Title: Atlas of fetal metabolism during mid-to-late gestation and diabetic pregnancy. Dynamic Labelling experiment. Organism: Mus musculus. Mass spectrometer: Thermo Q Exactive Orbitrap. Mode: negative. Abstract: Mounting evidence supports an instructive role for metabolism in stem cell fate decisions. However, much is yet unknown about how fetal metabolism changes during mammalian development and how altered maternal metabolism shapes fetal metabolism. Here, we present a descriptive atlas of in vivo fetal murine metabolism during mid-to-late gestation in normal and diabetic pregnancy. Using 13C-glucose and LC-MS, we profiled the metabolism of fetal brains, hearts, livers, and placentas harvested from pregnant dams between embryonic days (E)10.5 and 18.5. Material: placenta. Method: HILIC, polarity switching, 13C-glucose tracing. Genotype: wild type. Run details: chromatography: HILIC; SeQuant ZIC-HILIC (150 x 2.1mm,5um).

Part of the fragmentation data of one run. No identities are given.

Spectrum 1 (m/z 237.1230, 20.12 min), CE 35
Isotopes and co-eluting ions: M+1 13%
ms2 = [
    (237.1234, 1000),
    (193.1330, 146)
]

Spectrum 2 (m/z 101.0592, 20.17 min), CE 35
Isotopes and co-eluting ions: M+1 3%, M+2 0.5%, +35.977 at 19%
ms2 = [
    (101.0592, 1000),
    (56.9944, 68),
    (60.9915, 43),
    (56.6667, 12),
    (66.6424, 12),
    (64.4866, 11),
    (65.5923, 11),
    (57.6309, 11)
]

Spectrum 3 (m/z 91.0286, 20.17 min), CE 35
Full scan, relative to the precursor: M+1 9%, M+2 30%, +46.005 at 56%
ms2 = [
    (91.0286, 1000),
    (74.9892, 488),
    (75.9606, 84),
    (64.0177, 45),
    (65.0130, 16)
]

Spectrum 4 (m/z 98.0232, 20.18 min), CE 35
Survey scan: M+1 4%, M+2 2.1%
ms2 = [
    (98.0232, 1000),
    (70.0285, 29),
    (58.8827, 15),
    (55.9280, 13)
]

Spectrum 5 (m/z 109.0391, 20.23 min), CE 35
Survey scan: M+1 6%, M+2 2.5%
ms2 = [
    (68.0127, 1000),
    (83.0233, 168),
    (67.0286, 163),
    (58.0285, 142),
    (85.9657, 136),
    (67.0175, 121)
]

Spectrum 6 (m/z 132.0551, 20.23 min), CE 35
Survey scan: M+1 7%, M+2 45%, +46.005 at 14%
ms2 = [
    (91.0287, 1000),
    (106.0397, 995),
    (65.0130, 658),
    (115.0024, 542),
    (115.9192, 450),
    (92.0320, 410),
    (64.0177, 256),
    (106.0456, 179)
]

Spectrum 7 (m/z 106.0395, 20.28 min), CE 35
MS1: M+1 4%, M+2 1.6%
ms2 = [
    (106.0395, 1000),
    (65.0130, 131),
    (64.0177, 90),
    (79.0287, 8)
]

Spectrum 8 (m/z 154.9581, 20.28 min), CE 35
ms2 = [
    (154.9580, 1000),
    (136.9477, 16),
    (76.9686, 8)
]

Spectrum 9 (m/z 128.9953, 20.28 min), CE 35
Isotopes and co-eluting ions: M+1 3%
ms2 = [
    (128.9953, 1000),
    (58.9924, 719),
    (68.9942, 570),
    (85.0280, 74),
    (111.0423, 31),
    (59.0125, 31)
]

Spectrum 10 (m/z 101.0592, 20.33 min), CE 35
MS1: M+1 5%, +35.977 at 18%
ms2 = [
    (97.1430, 1000),
    (81.3832, 913),
    (71.0373, 862),
    (66.1802, 853),
    (92.1269, 816),
    (51.6807, 774)
]

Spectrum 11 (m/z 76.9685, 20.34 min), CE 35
ms2 = [
    (76.9685, 1000),
    (58.9704, 28),
    (59.9838, 17),
    (59.9659, 8)
]

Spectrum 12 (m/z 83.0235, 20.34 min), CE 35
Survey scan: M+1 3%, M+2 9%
ms2 = [
    (83.0235, 1000),
    (65.0130, 25),
    (58.9634, 7)
]

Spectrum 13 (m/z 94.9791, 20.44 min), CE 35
ms2 = [
    (76.9685, 1000),
    (94.9792, 476),
    (58.9705, 32)
]

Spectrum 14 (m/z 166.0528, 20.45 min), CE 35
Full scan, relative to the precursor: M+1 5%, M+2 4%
ms2 = [
    (166.0528, 1000),
    (79.9558, 384),
    (80.9636, 34)
]

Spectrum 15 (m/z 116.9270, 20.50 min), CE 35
ms2 = [
    (116.9269, 1000),
    (99.9242, 200),
    (73.0279, 50),
    (90.0081, 34),
    (60.9915, 14),
    (99.0076, 5)
]

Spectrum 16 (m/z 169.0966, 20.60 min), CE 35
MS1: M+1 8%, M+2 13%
ms2 = [
    (169.0969, 1000),
    (71.0124, 117),
    (125.0953, 77),
    (144.9460, 50),
    (129.1294, 50),
    (59.0140, 41),
    (128.0986, 39),
    (90.1212, 39),
    (64.9038, 34),
    (55.0053, 34)
]

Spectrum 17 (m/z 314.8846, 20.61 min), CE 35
ms2 = [
    (314.8841, 1000),
    (296.8739, 979),
    (274.8919, 119),
    (296.8401, 57),
    (194.1313, 27),
    (99.8580, 23)
]

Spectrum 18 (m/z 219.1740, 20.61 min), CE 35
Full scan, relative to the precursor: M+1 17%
ms2 = [
    (219.1742, 1000),
    (57.5141, 12),
    (91.1844, 11),
    (51.0627, 9)
]

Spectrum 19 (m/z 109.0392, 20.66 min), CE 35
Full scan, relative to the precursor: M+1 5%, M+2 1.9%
ms2 = [
    (68.0126, 1000),
    (83.0488, 163),
    (67.0173, 139),
    (65.9968, 135),
    (83.0232, 117),
    (65.0083, 115),
    (72.9658, 106),
    (51.0260, 83)
]

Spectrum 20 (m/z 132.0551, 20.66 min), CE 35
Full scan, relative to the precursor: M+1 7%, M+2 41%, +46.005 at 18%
ms2 = [
    (106.0396, 1000),
    (91.0286, 925),
    (115.9189, 578),
    (115.0020, 512),
    (65.0129, 383),
    (82.0397, 255),
    (92.0242, 250),
    (106.0465, 231),
    (71.0124, 225),
    (65.9972, 219),
    (105.0444, 197),
    (95.9740, 187)
]

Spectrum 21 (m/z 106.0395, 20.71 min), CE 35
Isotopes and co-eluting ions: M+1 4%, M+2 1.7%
ms2 = [
    (106.0395, 1000),
    (65.0130, 141),
    (64.0178, 79),
    (79.0288, 12)
]

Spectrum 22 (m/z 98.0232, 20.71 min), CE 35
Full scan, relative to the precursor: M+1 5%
ms2 = [
    (98.0232, 1000),
    (70.0283, 24),
    (83.4090, 17),
    (61.2002, 16),
    (62.9632, 14)
]

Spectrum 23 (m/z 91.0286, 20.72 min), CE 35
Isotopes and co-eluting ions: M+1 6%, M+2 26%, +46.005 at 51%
ms2 = [
    (91.0286, 1000),
    (74.9893, 458),
    (75.9606, 62),
    (64.0178, 53),
    (50.0022, 24),
    (65.0131, 20),
    (79.0394, 16)
]

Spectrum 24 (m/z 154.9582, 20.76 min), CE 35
ms2 = [
    (154.9580, 1000),
    (136.9473, 13),
    (76.9688, 11),
    (80.9636, 6)
]

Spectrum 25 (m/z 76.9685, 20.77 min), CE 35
ms2 = [
    (76.9685, 1000),
    (58.9705, 27),
    (59.9838, 17)
]

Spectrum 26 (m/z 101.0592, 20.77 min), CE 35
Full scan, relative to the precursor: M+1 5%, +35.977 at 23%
ms2 = [
    (101.0593, 1000),
    (56.9942, 49),
    (60.9916, 39)
]

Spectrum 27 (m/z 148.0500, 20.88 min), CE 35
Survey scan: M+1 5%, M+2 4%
ms2 = [
    (106.0394, 1000),
    (122.0341, 567),
    (122.0228, 562),
    (65.9969, 397),
    (121.0505, 306),
    (54.0667, 194)
]

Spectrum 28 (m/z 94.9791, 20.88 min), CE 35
ms2 = [
    (76.9685, 1000),
    (94.9792, 466),
    (58.9704, 29)
]

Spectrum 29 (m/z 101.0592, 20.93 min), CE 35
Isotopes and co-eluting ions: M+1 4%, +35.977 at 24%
ms2 = [
    (59.0122, 1000),
    (73.2978, 914),
    (91.1847, 910),
    (73.3019, 853),
    (98.1461, 834),
    (66.9593, 832),
    (83.5026, 812),
    (62.7173, 765),
    (57.0468, 764),
    (53.2826, 731)
]

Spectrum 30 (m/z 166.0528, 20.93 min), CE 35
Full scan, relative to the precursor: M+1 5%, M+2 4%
ms2 = [
    (166.0528, 1000),
    (79.9558, 368),
    (80.9636, 26)
]

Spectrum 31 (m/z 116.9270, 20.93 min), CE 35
ms2 = [
    (116.9269, 1000),
    (99.9243, 217),
    (73.0280, 48),
    (90.0083, 34),
    (60.9915, 10),
    (99.0072, 7)
]

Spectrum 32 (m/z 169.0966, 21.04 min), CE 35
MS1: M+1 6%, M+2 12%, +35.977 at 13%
ms2 = [
    (169.0968, 1000),
    (125.0952, 70),
    (71.0124, 54),
    (150.9691, 48),
    (140.0707, 42),
    (128.8795, 36),
    (88.0799, 33),
    (83.9599, 29)
]

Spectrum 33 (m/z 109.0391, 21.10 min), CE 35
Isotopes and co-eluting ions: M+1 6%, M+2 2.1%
ms2 = [
    (68.0126, 1000),
    (67.0288, 162),
    (101.5141, 105),
    (97.4809, 100),
    (53.8589, 98),
    (100.8037, 97),
    (71.9054, 92),
    (59.8767, 80)
]

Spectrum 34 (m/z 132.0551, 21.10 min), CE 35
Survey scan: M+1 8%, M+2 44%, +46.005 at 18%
ms2 = [
    (106.0393, 1000),
    (91.0285, 943),
    (115.9190, 879),
    (65.0129, 663),
    (115.0022, 391),
    (67.0289, 291),
    (82.0398, 245),
    (92.0130, 215),
    (99.8565, 211),
    (118.9374, 181),
    (58.9308, 177),
    (66.0427, 166)
]

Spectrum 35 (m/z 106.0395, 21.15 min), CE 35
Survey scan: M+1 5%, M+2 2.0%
ms2 = [
    (106.0395, 1000),
    (65.0130, 143),
    (64.0178, 85),
    (79.0287, 9),
    (92.0614, 6),
    (65.9971, 6)
]

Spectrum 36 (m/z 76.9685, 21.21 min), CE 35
ms2 = [
    (76.9685, 1000),
    (59.9838, 25),
    (58.9704, 23),
    (59.9658, 7)
]

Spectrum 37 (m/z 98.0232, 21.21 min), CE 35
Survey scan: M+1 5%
ms2 = [
    (98.0232, 1000),
    (70.0282, 31),
    (80.0240, 17)
]

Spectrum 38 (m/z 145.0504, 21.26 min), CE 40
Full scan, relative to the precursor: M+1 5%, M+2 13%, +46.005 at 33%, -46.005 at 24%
ms2 = [
    (105.0442, 1000),
    (85.0278, 860),
    (106.0394, 839),
    (120.0188, 829),
    (87.0074, 812),
    (116.9053, 551)
]

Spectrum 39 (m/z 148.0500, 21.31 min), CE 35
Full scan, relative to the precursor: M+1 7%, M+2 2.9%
ms2 = [
    (106.0393, 1000),
    (122.0345, 513),
    (107.0231, 405),
    (122.0230, 328),
    (78.9500, 248),
    (65.9967, 235),
    (66.0401, 233),
    (51.0364, 179)
]

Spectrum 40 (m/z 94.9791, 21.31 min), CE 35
ms2 = [
    (76.9685, 1000),
    (94.9792, 485),
    (58.9704, 28)
]

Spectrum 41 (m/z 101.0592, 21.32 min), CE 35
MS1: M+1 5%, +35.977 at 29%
ms2 = [
    (101.0592, 1000),
    (56.9944, 70),
    (60.9916, 42),
    (57.0331, 14)
]

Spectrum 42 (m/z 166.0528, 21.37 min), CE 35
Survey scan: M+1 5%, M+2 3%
ms2 = [
    (166.0528, 1000),
    (79.9558, 356),
    (80.9636, 29)
]

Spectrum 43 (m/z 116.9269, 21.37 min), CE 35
ms2 = [
    (116.9269, 1000),
    (99.9242, 196),
    (73.0279, 62),
    (90.0082, 35),
    (60.9917, 14),
    (71.0492, 6),
    (99.0071, 6)
]

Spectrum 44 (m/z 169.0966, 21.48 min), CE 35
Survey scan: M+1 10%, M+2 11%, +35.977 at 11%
ms2 = [
    (169.0969, 1000),
    (125.0957, 76),
    (71.0123, 72),
    (150.9684, 40),
    (140.1215, 28)
]

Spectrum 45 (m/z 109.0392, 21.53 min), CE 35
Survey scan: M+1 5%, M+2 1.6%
ms2 = [
    (68.0126, 1000),
    (73.3803, 91),
    (68.6795, 74),
    (51.0405, 73)
]

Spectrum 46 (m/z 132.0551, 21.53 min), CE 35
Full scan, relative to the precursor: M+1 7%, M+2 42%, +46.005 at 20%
ms2 = [
    (91.0286, 1000),
    (106.0396, 683),
    (65.0129, 436),
    (115.9190, 356),
    (115.0016, 350),
    (71.0120, 271),
    (82.0395, 267),
    (92.0322, 193),
    (61.0399, 151)
]

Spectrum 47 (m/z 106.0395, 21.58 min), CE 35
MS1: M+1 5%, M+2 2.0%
ms2 = [
    (106.0395, 1000),
    (65.0130, 145),
    (64.0178, 87),
    (79.0287, 14),
    (65.9970, 7),
    (95.8672, 5),
    (95.9288, 5)
]

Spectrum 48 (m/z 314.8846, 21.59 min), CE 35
ms2 = [
    (296.8740, 1000),
    (314.8842, 967),
    (274.8920, 132),
    (296.8406, 54),
    (168.8000, 36)
]

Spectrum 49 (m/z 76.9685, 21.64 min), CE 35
ms2 = [
    (76.9685, 1000),
    (59.9838, 34),
    (58.9705, 25),
    (59.9658, 8)
]

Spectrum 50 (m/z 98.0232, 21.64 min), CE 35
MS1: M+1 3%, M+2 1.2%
ms2 = [
    (98.0232, 1000),
    (70.0283, 18),
    (82.5220, 17),
    (77.7260, 15),
    (91.1867, 13)
]

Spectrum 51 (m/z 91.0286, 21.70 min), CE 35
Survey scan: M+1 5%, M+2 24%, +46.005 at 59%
ms2 = [
    (91.0286, 1000),
    (74.9892, 394),
    (75.9607, 52),
    (64.0177, 39),
    (65.0129, 21),
    (52.0020, 13),
    (70.9339, 13)
]

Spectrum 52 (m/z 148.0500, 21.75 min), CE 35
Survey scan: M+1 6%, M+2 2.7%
ms2 = [
    (106.0394, 1000),
    (122.0343, 735),
    (122.0235, 504),
    (65.9972, 494),
    (107.0237, 376),
    (121.0500, 371),
    (121.0393, 312),
    (121.0273, 290)
]

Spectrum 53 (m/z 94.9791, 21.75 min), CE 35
ms2 = [
    (76.9685, 1000),
    (94.9792, 498),
    (58.9704, 27)
]

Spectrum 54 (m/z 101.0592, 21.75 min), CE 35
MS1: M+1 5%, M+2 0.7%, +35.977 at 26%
ms2 = [
    (101.0592, 1000),
    (56.9942, 54),
    (60.9916, 36),
    (73.0392, 21),
    (92.9933, 18)
]

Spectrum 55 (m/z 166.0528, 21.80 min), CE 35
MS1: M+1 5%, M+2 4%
ms2 = [
    (166.0528, 1000),
    (79.9558, 375),
    (80.9637, 26)
]

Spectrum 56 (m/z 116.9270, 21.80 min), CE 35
ms2 = [
    (116.9270, 1000),
    (99.9243, 235),
    (73.0280, 79),
    (90.0082, 56),
    (60.9915, 19),
    (80.8924, 6)
]

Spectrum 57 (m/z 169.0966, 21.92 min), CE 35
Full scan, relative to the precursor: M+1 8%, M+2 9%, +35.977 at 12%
ms2 = [
    (169.0968, 1000),
    (125.0958, 91),
    (71.0123, 51),
    (150.9685, 42),
    (123.0915, 34)
]

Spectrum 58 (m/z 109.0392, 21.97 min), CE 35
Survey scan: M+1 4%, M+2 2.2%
ms2 = [
    (68.0126, 1000),
    (65.9969, 150),
    (83.0484, 106),
    (69.0443, 70),
    (62.9753, 67),
    (67.0284, 66)
]

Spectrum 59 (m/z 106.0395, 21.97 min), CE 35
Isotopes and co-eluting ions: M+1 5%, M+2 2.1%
ms2 = [
    (106.0395, 1000),
    (65.0130, 142),
    (64.0178, 83),
    (79.0286, 12),
    (65.9970, 9)
]

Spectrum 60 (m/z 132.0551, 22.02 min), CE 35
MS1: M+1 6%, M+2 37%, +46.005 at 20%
ms2 = [
    (106.0391, 1000),
    (91.0286, 815),
    (65.0130, 625),
    (115.0022, 369),
    (82.0391, 254),
    (92.0320, 241),
    (54.9884, 159)
]
